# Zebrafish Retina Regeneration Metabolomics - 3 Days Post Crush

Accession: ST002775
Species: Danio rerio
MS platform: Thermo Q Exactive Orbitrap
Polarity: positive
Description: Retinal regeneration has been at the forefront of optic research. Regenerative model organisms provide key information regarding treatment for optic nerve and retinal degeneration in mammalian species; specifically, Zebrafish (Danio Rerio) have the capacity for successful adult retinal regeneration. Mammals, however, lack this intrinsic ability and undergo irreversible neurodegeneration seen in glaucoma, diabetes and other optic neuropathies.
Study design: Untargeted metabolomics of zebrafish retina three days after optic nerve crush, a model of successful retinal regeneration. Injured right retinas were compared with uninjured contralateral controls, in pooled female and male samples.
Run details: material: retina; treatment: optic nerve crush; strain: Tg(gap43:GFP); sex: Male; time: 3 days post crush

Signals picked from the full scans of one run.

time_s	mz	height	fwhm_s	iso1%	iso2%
299	226.155	3.2e6	5	12	-
300	132.102	5.8e7	5	0	-
300	86.097	1.3e7	6	5	-
300	114.092	7.0e6	5	-	-
300	589.172	4.4e6	10	21	4
300	138.122	3.6e6	9	-	-
300	133.105	3.3e6	8	3	-
301	306.081	1.4e7	6	11	1
301	322.055	5.1e6	6	11	8
301	152.118	3.4e6	4	9	-
302	132.102	5.6e7	7	0	-
305	276.070	1.1e7	8	10	1
305	254.088	9.8e6	7	10	1
305	236.078	4.1e6	6	10	-
306	292.044	3.8e6	7	10	7
307	114.092	7.5e6	13	-	-
307	176.164	5.4e6	6	10	-
307	266.096	3.3e6	5	11	-
308	175.071	5.6e6	6	5	-
308	117.102	5.2e6	6	6	-
308	100.076	3.6e6	5	5	-
309	91.114	2.0e8	4	0	-
311	138.122	9.3e8	8	0	-
311	91.114	2.2e8	6	0	-
311	137.119	3.6e7	8	15	10
311	132.102	2.1e7	8	-	-
311	90.110	8.2e6	5	4	10
312	91.114	2.1e8	4	0	-
312	152.118	3.2e6	5	9	-
313	230.139	1.5e7	6	13	-
313	138.124	4.9e6	5	14	-
314	184.064	4.2e6	5	6	9
316	218.028	1.5e7	4	8	-
316	144.048	1.1e7	3	-	-
316	244.079	4.9e6	6	10	-
317	217.107	5.3e6	24	-	-
319	265.111	1.4e9	5	13	4
319	122.071	4.0e8	4	0	-
319	123.075	2.6e7	5	3	-
319	266.109	1.7e7	4	10	46
319	145.051	8.0e6	5	3	5
319	266.111	6.3e6	4	25	6
319	146.043	5.2e6	4	7	-
319	123.068	4.2e6	5	6	-
319	139.098	3.9e6	4	3	-
320	218.139	2.7e7	6	10	1
320	166.951	3.1e6	13	-	-
322	122.925	1.1e7	3	-	-
322	114.092	6.3e6	6	-	-
322	290.847	6.0e6	4	5	-
322	206.886	5.6e6	4	2	22
324	124.923	3.7e6	4	-	-
324	259.155	3.5e6	4	15	-
325	206.886	6.8e6	9	2	1
328	122.925	2.5e7	9	-	-
328	114.092	5.8e6	6	-	-
329	138.103	5.1e7	5	0	-
329	139.106	3.6e6	5	4	-
332	255.097	4.1e7	7	12	1
332	123.055	2.7e7	7	6	-
339	114.092	6.4e6	7	-	-
340	132.102	7.8e6	4	7	-
341	114.092	6.8e6	26	-	-
341	278.125	6.1e6	4	12	-
342	300.106	6.1e6	4	11	-
343	118.086	1.4e9	4	0	-
343	140.068	3.3e8	8	0	-
343	156.042	6.1e6	5	6	6
344	126.022	9.0e7	4	-	-
344	119.090	7.3e7	7	2	-
344	257.147	2.4e7	4	10	-
344	146.092	4.0e6	7	6	-
344	235.165	3.3e6	4	-	-
345	118.086	1.3e9	4	0	-
345	140.068	3.6e8	4	0	-
345	169.986	4.8e7	3	4	9
345	148.004	2.6e7	4	-	-
345	141.072	1.8e7	6	2	-
345	104.071	3.3e6	4	-	-
346	160.133	1.3e7	3	-	-
346	116.071	7.3e6	4	-	-
347	305.960	3.1e7	6	4	4
347	226.951	3.0e7	5	4	1
347	90.977	2.1e7	6	-	-
347	237.973	1.7e7	7	4	3
347	384.970	1.4e7	9	-	-
347	158.964	1.3e7	5	1	-
347	316.982	1.2e7	9	4	7
347	452.957	6.9e6	9	7	8
347	373.948	6.2e6	6	5	-
347	520.944	3.7e6	7	11	12
347	441.935	3.5e6	6	7	5
347	588.932	3.3e6	6	6	8
348	126.022	1.3e8	4	0	5
348	104.071	8.6e7	3	7	-
348	86.061	1.4e7	3	7	-
348	531.966	4.9e6	9	-	-
349	148.004	4.5e7	8	2	5
349	160.034	3.2e6	9	7	-
350	126.022	1.5e8	6	0	4
350	205.126	5.2e7	8	4	1
350	87.045	3.3e7	5	4	-
350	116.071	2.3e7	7	5	-
350	148.034	1.9e7	7	5	-
350	203.139	6.2e6	6	10	-
350	295.031	5.6e6	7	6	5
350	363.018	5.5e6	7	7	4
350	463.979	4.9e6	9	-	-
350	127.025	3.1e6	10	-	-
351	160.133	1.9e8	6	0	-
351	161.136	1.6e7	7	4	-
352	204.123	5.7e8	7	10	1
352	104.071	1.4e8	4	4	-
352	87.045	2.7e7	3	5	-
352	226.105	1.2e7	8	9	-
352	209.073	3.1e6	10	-	-
353	158.964	7.1e6	7	-	-
353	284.009	4.4e6	9	6	-
354	138.103	9.4e6	3	-	-
354	124.087	6.5e6	9	6	-
356	122.081	1.1e7	3	4	-
356	162.112	3.6e6	6	9	-
356	144.063	3.3e6	4	-	-
357	248.149	3.0e7	5	12	1
357	217.107	5.6e6	57	-	-
358	138.103	3.0e7	4	-	-
360	138.103	4.6e7	4	-	-
363	228.098	2.9e7	5	10	1
363	130.086	9.8e6	4	6	-
364	250.080	5.4e6	5	9	-
365	138.103	6.4e7	9	0	-
365	139.106	4.7e6	14	4	-
367	154.059	7.1e6	4	-	-
367	90.055	6.9e6	3	-	-
369	114.092	8.2e6	48	-	-
369	170.033	7.1e6	8	-	-
369	122.097	3.5e6	34	-	-
369	143.081	3.5e6	5	-	-
370	146.117	3.0e8	5	4	-
370	147.121	2.1e7	4	3	-
370	136.048	1.2e7	8	-	-
372	132.077	3.2e9	6	0	-
372	263.146	1.8e8	6	8	-
372	133.080	1.3e8	6	2	1
372	90.055	4.4e7	5	3	-
372	133.074	3.2e7	6	5	-
372	525.285	1.4e7	5	17	-
372	114.066	9.4e6	7	5	-
372	394.215	3.9e6	4	13	-
372	264.143	3.6e6	6	26	-
374	154.059	4.3e7	8	-	-
374	285.128	2.4e7	7	9	-
374	236.149	8.9e6	4	9	-
374	416.197	5.4e6	7	-	-
375	146.118	1.1e8	7	-	-
376	139.098	1.1e7	6	7	-
379	198.087	1.3e9	4	0	1
379	199.091	1.2e8	6	4	1
379	220.069	4.6e7	4	9	-
379	180.077	1.6e7	5	-	-
379	152.082	1.5e7	5	8	-
379	236.043	5.9e6	4	10	7
380	417.149	7.8e6	6	20	-
380	245.113	5.5e6	5	14	-
381	110.072	2.4e7	6	6	-
381	126.103	8.3e6	14	7	-
381	162.110	4.7e6	7	-	-
382	141.066	1.5e7	5	6	-
382	215.139	3.8e6	6	11	-
384	132.077	8.6e7	10	-	-
384	289.139	1.3e7	5	12	-
385	163.116	4.2e7	4	0	1
385	162.116	3.2e6	7	-	-
386	132.077	8.8e7	7	-	-
386	247.058	4.4e6	4	-	-
386	164.117	3.7e6	7	8	-
386	269.039	3.3e6	4	-	-
386	162.116	3.1e6	8	-	-
387	163.116	4.5e7	8	0	1
387	129.066	2.8e7	5	5	1
387	120.066	2.4e7	6	4	-
387	175.108	5.5e6	6	8	-
387	156.964	4.7e6	7	-	-
387	102.055	3.6e6	7	5	-
387	233.113	3.2e6	5	10	-
388	189.123	1.4e7	4	8	-
388	217.107	6.1e6	10	-	-
388	184.073	6.1e6	7	5	-
388	76.040	5.2e6	6	2	-
389	176.092	1.6e7	4	-	-
389	161.092	6.7e6	4	5	-
389	162.076	5.8e6	3	-	-
389	246.145	4.1e6	4	-	-
390	213.106	2.8e7	4	-	-
390	365.105	2.4e7	4	13	-
390	146.118	1.4e7	7	9	-
392	212.103	1.4e9	3	10	1
392	213.100	1.6e7	3	9	-
392	234.085	9.9e6	4	11	-
392	262.128	4.1e6	7	12	-
393	95.061	3.2e6	5	-	-
394	147.076	6.7e7	3	-	-
394	130.050	3.9e7	3	-	-
394	212.108	5.4e6	7	-	-
394	212.109	3.3e6	7	-	-
395	151.048	3.2e6	4	-	-
396	101.071	4.9e6	4	5	-
396	175.108	4.0e6	5	6	-
397	365.105	1.7e7	4	-	-
397	191.103	5.2e6	6	7	-
398	147.076	3.6e8	8	0	1
398	130.050	2.2e8	6	5	1
398	148.080	1.9e7	8	3	-
398	84.045	7.1e6	6	5	-
398	217.107	5.8e6	10	-	-
399	109.060	1.7e7	5	-	-
399	229.155	7.2e6	6	12	-
399	264.119	6.9e6	5	9	-
399	385.129	5.4e6	8	17	4
401	130.050	2.2e8	7	5	1
401	169.058	8.9e7	5	5	1
401	132.077	2.5e7	7	-	-
401	144.102	9.1e6	6	8	-
401	191.040	5.7e6	10	6	-
402	185.032	5.7e6	9	6	7
403	151.048	1.3e7	8	6	-
403	152.032	1.0e7	8	6	-
403	272.143	3.2e6	12	5	-
403	263.160	3.1e6	4	11	8
404	217.107	5.6e6	5	-	-
404	155.081	3.8e6	6	8	-
404	203.052	3.4e6	5	-	-
405	122.097	3.3e6	53	-	-
407	162.112	1.2e7	4	-	-
407	102.055	6.7e6	3	-	-
407	198.087	5.8e6	8	10	-
407	148.080	4.6e6	4	-	-
408	84.045	1.3e7	4	5	-
408	434.126	6.9e6	7	17	2
408	192.024	4.8e6	5	5	-
408	155.043	4.7e6	3	6	-
409	130.050	1.5e8	7	-	-
409	102.055	2.2e7	5	5	-
409	170.042	1.9e7	4	6	-
409	198.085	1.5e7	5	4	-
410	147.076	5.7e7	5	5	-
410	176.103	4.9e7	6	6	1
410	159.076	3.1e7	5	7	1
410	133.061	5.9e6	7	5	-
411	148.060	3.8e8	6	5	1
411	238.045	1.7e7	4	5	-
411	184.073	1.3e7	8	5	1
411	217.107	5.7e6	9	-	-
411	185.165	5.0e6	8	13	-
412	216.063	2.6e7	5	6	1
413	241.154	3.9e6	9	15	-
414	202.064	1.3e8	7	0	4
414	203.068	9.9e6	9	3	5
414	153.102	3.2e6	6	10	-
415	264.119	1.0e7	4	9	-
415	114.092	7.7e6	13	-	-
415	370.052	3.7e6	7	12	-
416	198.089	3.6e7	5	6	1
416	226.118	1.1e7	6	10	-
416	401.106	5.6e6	6	12	8
417	348.070	3.7e7	13	11	1
420	365.139	7.7e6	6	18	-
420	114.092	7.6e6	10	-	-
421	308.091	9.9e7	7	11	4
421	330.073	1.1e7	6	10	4
421	290.134	7.5e6	7	13	1
421	231.170	5.1e6	7	11	-
425	217.107	5.7e6	20	-	-
428	258.110	6.9e6	5	8	-
429	130.050	5.8e6	9	-	-
429	164.092	5.3e6	32	-	-
429	349.054	4.5e6	10	10	2
429	137.046	3.1e6	10	6	-
434	351.176	3.4e6	9	15	-
438	114.092	7.4e6	10	-	-
438	104.107	7.4e6	4	6	-
439	258.110	6.8e8	6	9	1
439	280.092	1.3e7	5	8	1
439	515.213	4.2e6	4	17	-
441	217.107	5.8e6	8	-	-
442	122.097	3.3e6	28	-	-
443	183.124	3.2e6	7	8	-
446	164.092	4.6e6	21	-	-
448	203.150	5.9e6	19	-	-
448	348.070	5.7e6	12	11	1
448	148.060	4.6e6	18	6	-
448	147.076	3.5e6	19	-	-
448	130.050	3.2e6	19	-	-
449	184.073	1.7e7	18	5	1
449	527.158	9.5e6	10	21	4
449	522.203	4.9e6	9	19	5
449	325.113	3.8e6	9	13	-
450	275.052	1.1e7	4	8	-
451	114.092	7.4e6	13	-	-
452	364.065	9.7e6	12	10	2
452	322.077	3.2e6	19	-	-
453	134.045	5.2e6	6	-	-
456	134.045	5.3e6	7	5	1
458	205.155	7.0e6	7	10	1
458	217.107	5.5e6	17	-	-
461	114.092	7.9e6	15	-	-
464	181.139	3.4e8	15	0	-
464	175.119	7.1e7	15	7	-
464	180.136	1.7e7	16	-	-
464	182.136	4.8e6	16	-	-
466	161.128	1.3e7	3	-	-
469	217.107	6.1e6	16	-	-
470	122.097	3.2e6	16	-	-
473	156.077	9.3e6	7	-	-
474	147.113	5.1e6	3	-	-
475	114.092	7.7e6	10	-	-
477	147.113	3.1e7	3	6	-
477	130.086	1.2e7	7	7	-
477	141.959	5.6e6	12	4	-
479	161.128	2.7e7	6	8	-
479	116.071	7.3e6	6	6	-
479	133.097	6.7e6	5	5	-
479	110.072	5.5e6	4	-	-
479	144.102	3.8e6	5	7	-
480	246.156	3.4e6	6	9	-
482	175.144	4.7e6	9	9	-
483	157.080	2.1e7	4	-	-
484	110.072	3.3e7	6	-	-
485	157.080	2.7e7	4	-	-
485	221.149	4.3e6	7	9	-
486	157.074	4.8e6	25	-	-
486	243.074	4.5e6	16	7	2
486	229.058	3.6e6	9	5	-
488	156.077	4.4e8	7	6	-
488	110.072	4.2e7	6	5	-
494	217.107	6.0e6	14	-	-
496	156.077	4.0e8	14	0	-
498	170.092	3.0e7	12	7	1
499	122.097	3.3e6	12	-	-
500	217.107	6.2e6	10	-	-
501	110.072	3.4e7	4	-	-
502	178.059	8.4e6	13	6	-
503	110.072	3.6e7	6	-	-
503	114.092	7.8e6	28	-	-
504	128.019	4.6e6	3	7	29
505	151.035	1.4e7	4	6	14
505	110.009	1.3e7	3	4	14
506	128.019	1.0e7	7	3	13
507	110.009	1.5e7	5	3	12
508	151.035	1.5e7	7	6	14
512	156.077	2.0e8	3	-	-
514	179.128	5.2e6	12	18	-
516	323.128	2.1e7	5	-	-
517	217.107	5.7e6	15	-	-
517	189.160	4.4e6	20	10	2
518	110.072	2.3e7	12	-	-
519	156.077	2.4e8	15	7	-
520	323.128	2.2e7	22	15	5
521	178.059	6.8e6	21	6	-
525	156.077	2.3e8	18	6	-
525	217.107	5.9e6	7	-	-
526	114.092	7.8e6	12	-	-
529	157.080	1.1e7	4	-	-
537	114.092	7.5e6	10	-	-
542	157.080	7.7e6	8	-	-
542	217.107	5.7e6	6	-	-
543	184.073	5.0e6	14	5	1
544	613.159	3.3e6	8	21	8
545	114.092	7.4e6	10	-	-
545	176.103	3.7e6	19	-	-
547	125.986	5.8e6	4	-	-
551	156.077	2.3e7	7	-	-
555	125.986	1.0e7	15	3	1
572	217.107	5.2e6	14	-	-
592	156.077	5.2e6	4	-	-
599	156.077	6.0e6	40	-	-
599	217.107	5.2e6	12	-	-
603	114.092	7.0e6	83	-	-
606	190.144	6.7e6	274	-	-
606	217.107	5.3e6	10	-	-
611	184.073	2.9e7	52	5	1
616	217.107	5.4e6	28	-	-
616	206.055	3.4e6	51	-	-
665	114.092	6.9e6	6	-	-
667	217.107	5.4e6	32	-	-
673	122.097	3.2e6	8	-	-
677	122.097	3.6e6	5	-	-
681	114.092	7.5e6	6	-	-
682	217.107	5.4e6	12	-	-
683	122.097	3.7e6	14	-	-
685	84.081	3.6e6	10	-	-
688	84.081	5.0e6	3	-	-
691	217.107	5.4e6	10	-	-
692	114.092	8.2e6	20	-	-
695	84.081	9.7e6	12	-	-
699	84.081	1.0e7	10	5	-
699	217.107	5.7e6	5	-	-
700	135.102	3.2e6	310	-	-
707	217.107	5.8e6	13	-	-
715	114.092	9.4e6	17	-	-
